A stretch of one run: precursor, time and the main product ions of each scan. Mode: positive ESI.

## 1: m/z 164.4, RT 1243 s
[132.7, 10000]
[94.8, 9854]
[124.4, 9279]
[146.7, 7557]
[145.3, 5886]
[131.8, 5402]
[104.6, 4909]
[120.5, 3525]
[103.0, 2852]
[164.2, 2127]
[123.0, 1814]
[150.1, 1808]
[136.7, 1368]

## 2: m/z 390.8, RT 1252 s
[148.9, 10000]
[278.6, 7017]
[166.6, 5190]
[260.5, 1266]
[259.8, 631]

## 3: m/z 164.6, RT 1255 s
[150.5, 10000]
[132.5, 5610]
[120.0, 3342]
[149.6, 2668]
[107.9, 2505]
[120.8, 1956]
[136.8, 1204]
[146.8, 876]
[146.2, 396]

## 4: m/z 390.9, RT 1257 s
[148.9, 10000]
[278.6, 7930]
[166.6, 5723]
[260.3, 1674]
[112.5, 499]
[163.0, 479]
[259.6, 365]
[180.6, 327]

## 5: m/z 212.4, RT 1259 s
[194.4, 10000]
[149.7, 9463]
[197.7, 5010]
[109.6, 2554]
[184.9, 2200]
[180.3, 1624]
[166.7, 1333]
[45.9, 850]
[198.6, 839]
[165.5, 595]
[185.7, 578]

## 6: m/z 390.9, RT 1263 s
[148.9, 10000]
[278.7, 7871]
[166.6, 5669]
[260.5, 1589]
[112.4, 450]
[180.6, 414]

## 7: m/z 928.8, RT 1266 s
[905.9, 10000]
[910.6, 9893]
[885.2, 7612]
[869.7, 7549]
[765.2, 6357]
[638.1, 5767]
[824.2, 4417]
[537.6, 4102]
[874.2, 3657]
[819.4, 2854]
[784.0, 2209]
[881.6, 1631]
[907.9, 1548]
[616.6, 1349]

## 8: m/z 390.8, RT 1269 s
[148.9, 10000]
[278.7, 6030]
[166.7, 4202]
[260.3, 1353]
[112.5, 412]

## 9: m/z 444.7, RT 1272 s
[398.6, 10000]
[338.6, 9370]
[386.8, 6987]
[428.6, 5879]
[379.4, 3865]
[399.4, 3362]
[426.1, 3137]
[244.7, 2769]
[384.6, 2563]
[283.7, 2383]
[190.5, 1761]
[390.8, 1637]
[413.0, 1335]
[430.6, 1220]

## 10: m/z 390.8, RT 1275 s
[148.9, 10000]
[278.6, 7388]
[166.7, 4502]
[260.4, 1649]
[180.5, 447]
[166.1, 395]
[112.5, 382]

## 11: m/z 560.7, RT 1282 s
[514.6, 10000]
[560.8, 9945]
[487.0, 8045]
[550.2, 6705]
[407.2, 5071]
[524.9, 5050]
[546.3, 4783]
[541.4, 4055]
[361.2, 3892]
[366.4, 3579]
[474.6, 3506]
[521.1, 3456]
[480.0, 3091]
[549.1, 2239]

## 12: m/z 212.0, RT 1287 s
[194.8, 10000]
[211.9, 6609]
[200.4, 3800]
[192.8, 3560]
[149.6, 3345]
[194.1, 2118]
[148.4, 1477]
[132.8, 1267]
[176.6, 1171]
[122.5, 1127]
[175.8, 822]

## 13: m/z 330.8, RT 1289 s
[294.9, 10000]
[312.9, 3174]
[312.3, 2327]
[262.7, 2012]
[330.9, 1810]
[146.5, 869]
[252.6, 865]
[322.7, 729]
[184.9, 646]
[276.8, 445]
[182.7, 396]
[320.3, 382]
[302.2, 314]
[120.9, 309]

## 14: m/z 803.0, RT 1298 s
[803.2, 10000]
[725.8, 4783]
[784.0, 3708]
[676.7, 2117]
[412.7, 2076]
[759.1, 1713]
[251.7, 1558]
[680.1, 1288]
[801.3, 1146]
[640.8, 944]
[758.2, 756]
[565.5, 517]

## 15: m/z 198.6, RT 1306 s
[166.5, 10000]
[180.7, 7984]
[183.7, 3947]
[120.5, 3473]
[111.1, 1339]
[165.2, 918]
[184.6, 855]
[185.8, 733]
[179.6, 510]
[194.3, 356]

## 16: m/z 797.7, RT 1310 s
[605.6, 10000]
[787.8, 6107]
[750.9, 6008]
[693.9, 5018]
[716.2, 4966]
[592.6, 4532]
[797.5, 3304]
[486.4, 3237]
[387.1, 2699]
[733.6, 2612]
[779.1, 1933]
[471.0, 1635]
[723.5, 1528]

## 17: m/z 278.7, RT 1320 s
[204.6, 10000]
[166.6, 6089]
[148.7, 5620]
[203.6, 4714]
[261.0, 1873]
[264.5, 1652]
[133.9, 1163]
[237.0, 931]
[270.0, 673]
[260.2, 649]
[222.6, 557]
[278.9, 495]

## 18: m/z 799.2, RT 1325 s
[752.1, 10000]
[799.3, 4142]
[788.5, 2973]
[777.5, 2811]
[467.2, 2631]
[752.8, 2555]
[755.1, 2555]
[787.6, 2400]
[379.7, 2387]
[781.4, 1938]
[783.8, 1117]
[592.9, 836]
[763.4, 805]
[471.8, 735]

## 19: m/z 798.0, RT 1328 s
[741.1, 10000]
[792.9, 7284]
[781.0, 6956]
[798.3, 6152]
[779.7, 5831]
[553.9, 5523]
[769.4, 5186]
[667.8, 4375]
[705.8, 3957]
[684.3, 2371]
[458.7, 2207]
[765.2, 1166]
[783.7, 630]

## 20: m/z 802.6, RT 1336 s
[767.0, 10000]
[712.3, 9458]
[802.5, 8740]
[613.4, 6616]
[782.1, 6558]
[758.0, 6465]
[658.8, 6108]
[714.9, 5161]
[619.9, 3860]
[772.1, 3765]
[719.3, 3088]
[785.5, 2032]
[763.1, 1663]
[773.8, 1461]

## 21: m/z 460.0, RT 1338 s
[378.9, 10000]
[365.5, 8374]
[364.6, 7056]
[379.7, 4153]
[451.6, 3650]
[360.2, 3306]
[377.9, 2646]
[252.4, 2549]
[236.0, 1951]
[266.9, 1869]
[460.1, 1857]
[442.0, 1832]
[328.2, 1700]
[346.8, 1582]

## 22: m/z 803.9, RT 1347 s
[413.0, 10000]
[658.1, 693]
[691.7, 516]
[761.7, 493]
[643.7, 464]
[695.9, 457]
[490.1, 350]

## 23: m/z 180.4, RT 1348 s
[162.8, 10000]
[148.4, 3145]
[162.0, 1263]
[104.9, 581]
[165.6, 348]

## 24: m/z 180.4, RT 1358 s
[162.7, 10000]
[162.0, 4021]
[122.9, 1796]
[148.3, 1345]
[71.6, 902]
[135.0, 853]
[166.7, 596]
[104.8, 393]
[152.4, 326]

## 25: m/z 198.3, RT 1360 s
[197.9, 10000]
[165.3, 7959]
[148.8, 3044]
[113.9, 2427]
[180.4, 1902]
[85.7, 1750]
[136.0, 1317]
[162.5, 1279]
[137.6, 1014]
[184.6, 931]
[187.5, 837]
[179.6, 677]
[182.7, 301]
[170.5, 271]

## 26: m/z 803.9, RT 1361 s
[413.0, 10000]
[510.5, 1052]
[777.3, 822]
[675.0, 790]
[627.7, 467]
[653.8, 442]
[523.8, 408]
[492.9, 404]
[718.4, 399]
[301.0, 346]

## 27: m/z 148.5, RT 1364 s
[116.6, 10000]
[134.4, 5127]
[148.5, 4216]
[115.9, 765]
[129.7, 723]
[101.9, 393]
[106.9, 393]
[135.7, 367]
[138.7, 356]

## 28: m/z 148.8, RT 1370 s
[116.5, 10000]
[134.5, 4612]
[148.8, 2915]
[129.6, 530]
[130.5, 410]
[102.5, 410]

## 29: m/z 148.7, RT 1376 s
[116.5, 10000]
[134.4, 4373]
[148.8, 3103]
[129.9, 544]
[131.6, 409]
[115.4, 398]
[132.8, 314]
[130.9, 305]

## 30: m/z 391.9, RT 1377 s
[148.9, 10000]
[278.7, 8032]
[166.7, 5381]
[260.3, 3857]
[277.9, 765]
[162.8, 720]
[180.7, 573]
[112.7, 456]

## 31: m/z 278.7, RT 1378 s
[166.6, 10000]
[148.8, 6216]
[204.6, 2576]
[180.7, 1261]
[203.8, 935]
[162.8, 934]
[278.8, 614]
[250.4, 614]
[264.3, 580]
[249.6, 567]
[222.5, 484]
[243.0, 450]

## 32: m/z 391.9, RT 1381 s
[148.9, 10000]
[278.7, 8398]
[166.7, 4446]
[260.4, 2581]
[259.6, 476]
[180.7, 457]
[112.4, 370]
[162.9, 349]

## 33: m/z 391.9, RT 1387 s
[148.9, 10000]
[278.6, 9570]
[166.6, 3401]
[260.5, 2308]
[259.8, 928]
[112.4, 373]
[163.0, 317]

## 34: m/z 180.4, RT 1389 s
[162.7, 10000]
[166.3, 5103]
[134.7, 3855]
[180.1, 3257]
[120.5, 2201]
[117.8, 1985]
[135.8, 1984]
[161.6, 1917]
[153.4, 1708]
[122.8, 802]
[147.7, 685]
[104.7, 623]
[148.6, 308]

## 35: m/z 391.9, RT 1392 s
[148.9, 10000]
[278.7, 9868]
[166.7, 5503]
[260.4, 2661]
[180.7, 559]
[259.7, 503]
[112.5, 417]
[279.6, 380]
[277.9, 370]

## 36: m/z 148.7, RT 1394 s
[116.6, 10000]
[134.3, 3469]
[148.6, 2744]
[129.7, 1268]
[101.8, 772]
[115.3, 381]
[84.5, 353]
[130.5, 317]

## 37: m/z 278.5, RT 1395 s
[204.5, 10000]
[148.8, 4468]
[166.7, 2468]
[250.4, 1087]
[278.6, 735]
[149.4, 712]
[220.2, 477]
[260.7, 367]
[245.9, 359]
[222.6, 335]
[248.4, 317]

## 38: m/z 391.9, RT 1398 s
[148.9, 10000]
[278.7, 9302]
[166.7, 4741]
[260.3, 3521]
[278.0, 812]
[258.9, 417]
[162.7, 399]
[279.7, 380]
[180.7, 355]

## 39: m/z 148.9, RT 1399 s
[116.5, 10000]
[149.1, 2568]
[134.5, 2417]
[129.7, 572]
[84.8, 551]
[104.7, 437]
[120.7, 361]
[133.6, 344]
[130.8, 303]

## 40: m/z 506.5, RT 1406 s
[378.6, 10000]
[432.0, 6306]
[476.3, 5155]
[282.7, 4507]
[394.6, 3679]
[500.2, 3545]
[400.7, 3491]
[456.5, 3279]
[211.9, 3010]
[309.9, 1908]
[402.9, 1620]
[273.4, 1373]
[426.2, 588]

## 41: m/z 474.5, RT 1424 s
[352.3, 10000]
[366.3, 8672]
[380.4, 6763]
[334.5, 3896]
[365.6, 2859]
[362.7, 2720]
[348.6, 2360]
[379.6, 2201]
[362.1, 2024]
[350.3, 1879]
[351.1, 1809]
[474.9, 1796]
[394.0, 1523]
[368.9, 1243]

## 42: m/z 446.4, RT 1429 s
[262.6, 10000]
[351.2, 7600]
[245.5, 7440]
[446.8, 6971]
[369.4, 4309]
[339.8, 3520]
[372.8, 3346]
[340.6, 3186]
[378.6, 2859]
[429.1, 2443]
[429.7, 1376]

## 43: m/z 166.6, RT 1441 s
[152.5, 10000]
[134.6, 8774]
[119.9, 6045]
[166.6, 5181]
[133.6, 1620]
[148.2, 1404]
[106.5, 1037]
[148.9, 934]
[138.5, 745]
[122.5, 556]
[151.4, 541]
[104.9, 483]

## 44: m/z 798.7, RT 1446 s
[798.3, 10000]
[788.9, 9932]
[767.8, 7637]
[605.2, 6650]
[491.2, 5791]
[646.6, 4919]
[669.1, 4189]
[609.0, 3320]
[665.3, 2917]
[755.2, 2338]
[769.9, 1874]
[763.2, 1251]
[739.1, 1220]
[620.1, 1046]

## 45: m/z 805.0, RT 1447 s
[414.1, 10000]
[413.0, 8281]
[733.9, 1460]
[609.9, 1000]
[795.5, 454]
[785.0, 380]
[723.0, 377]

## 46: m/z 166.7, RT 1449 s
[134.6, 10000]
[152.5, 6157]
[166.7, 3408]
[119.8, 1677]
[148.8, 1558]
[120.8, 629]
[165.0, 551]
[151.7, 432]
[137.9, 380]

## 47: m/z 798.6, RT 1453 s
[650.8, 10000]
[745.9, 9756]
[687.4, 5537]
[587.2, 5220]
[513.1, 5190]
[668.8, 4976]
[665.5, 3735]
[542.1, 3345]
[442.2, 1659]
[767.3, 1549]
[781.2, 1533]
[440.3, 1411]
[766.0, 1354]
[682.3, 1070]

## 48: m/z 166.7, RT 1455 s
[134.6, 10000]
[152.5, 7280]
[166.5, 6196]
[119.7, 3533]
[148.7, 1477]
[106.8, 611]
[147.9, 551]
[108.8, 463]
[150.8, 399]
[120.7, 339]

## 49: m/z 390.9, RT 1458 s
[148.9, 10000]
[278.6, 7266]
[166.6, 6069]
[260.4, 1644]
[180.6, 431]
[259.4, 318]
[162.9, 318]

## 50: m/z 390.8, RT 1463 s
[148.9, 10000]
[278.6, 7310]
[166.6, 5454]
[260.4, 2507]
[180.7, 637]
[112.7, 494]
[277.7, 449]

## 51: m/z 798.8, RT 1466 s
[799.1, 10000]
[786.1, 3811]
[767.2, 3740]
[633.1, 2593]
[601.3, 2192]
[762.2, 2097]
[640.1, 1838]
[691.7, 1449]
[453.8, 1059]
[681.5, 1057]
[671.8, 895]
[648.3, 822]

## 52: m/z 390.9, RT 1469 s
[148.9, 10000]
[278.7, 7886]
[166.6, 5229]
[260.5, 1074]
[259.8, 573]
[180.7, 565]
[162.7, 426]
[112.5, 316]

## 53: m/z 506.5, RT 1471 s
[485.3, 10000]
[380.1, 6724]
[478.9, 5723]
[506.4, 3926]
[476.5, 3682]
[461.1, 3398]
[489.3, 3303]
[494.2, 3186]
[471.1, 3110]
[477.9, 2642]
[491.6, 2642]
[465.4, 2627]
[470.2, 2568]
[348.6, 2399]

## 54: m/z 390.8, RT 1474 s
[148.9, 10000]
[278.7, 6475]
[166.7, 4407]
[260.4, 1483]
[162.9, 441]
[259.5, 354]

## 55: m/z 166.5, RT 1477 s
[152.5, 10000]
[134.6, 8770]
[119.8, 4021]
[166.6, 2896]
[148.5, 2183]
[133.7, 1050]
[151.7, 466]
[104.8, 439]
[120.7, 421]
[149.1, 395]
[74.8, 365]
[119.0, 310]

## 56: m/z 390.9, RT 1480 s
[148.9, 10000]
[278.6, 5693]
[166.6, 4507]
[260.3, 1724]
[180.7, 505]
[162.9, 334]

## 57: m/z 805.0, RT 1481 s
[414.0, 10000]
[412.9, 8911]
[804.6, 1628]
[688.2, 964]
[639.4, 937]
[783.7, 756]
[300.3, 616]
[719.9, 591]
[772.4, 584]
[797.7, 522]
[744.7, 464]
[725.5, 359]
[704.8, 335]

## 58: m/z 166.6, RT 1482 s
[152.5, 10000]
[134.6, 8892]
[166.5, 3845]
[148.7, 3325]
[119.8, 2983]
[133.7, 1251]
[105.0, 545]
[138.9, 506]
[164.9, 338]

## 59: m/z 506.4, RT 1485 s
[348.5, 10000]
[488.1, 5430]
[343.5, 4565]
[501.0, 2788]
[412.9, 1766]
[397.4, 1755]
[336.4, 1487]
[380.6, 1259]
[434.5, 1105]
[460.9, 1001]
[478.5, 1000]
[196.8, 898]
[433.0, 784]
[430.8, 715]

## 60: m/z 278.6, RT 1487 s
[204.5, 10000]
[148.8, 5166]
[203.4, 4387]
[166.6, 2169]
[264.3, 1373]
[222.7, 1114]
[208.7, 1099]
[234.1, 1057]
[221.0, 1009]
[226.7, 998]
[276.4, 934]
[202.3, 839]
[243.0, 643]
[181.0, 630]

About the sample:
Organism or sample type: Pseudomonas aeruginosa
Instrument: LCQ Advantage
Treatment: taurolithocholic acid (TLCA)
Strain: PA14
Data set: Biofilm inhibitor taurolithocholic acid alters colony morphology, specialized metabolism, and virulence of Pseudomonas aeruginosa
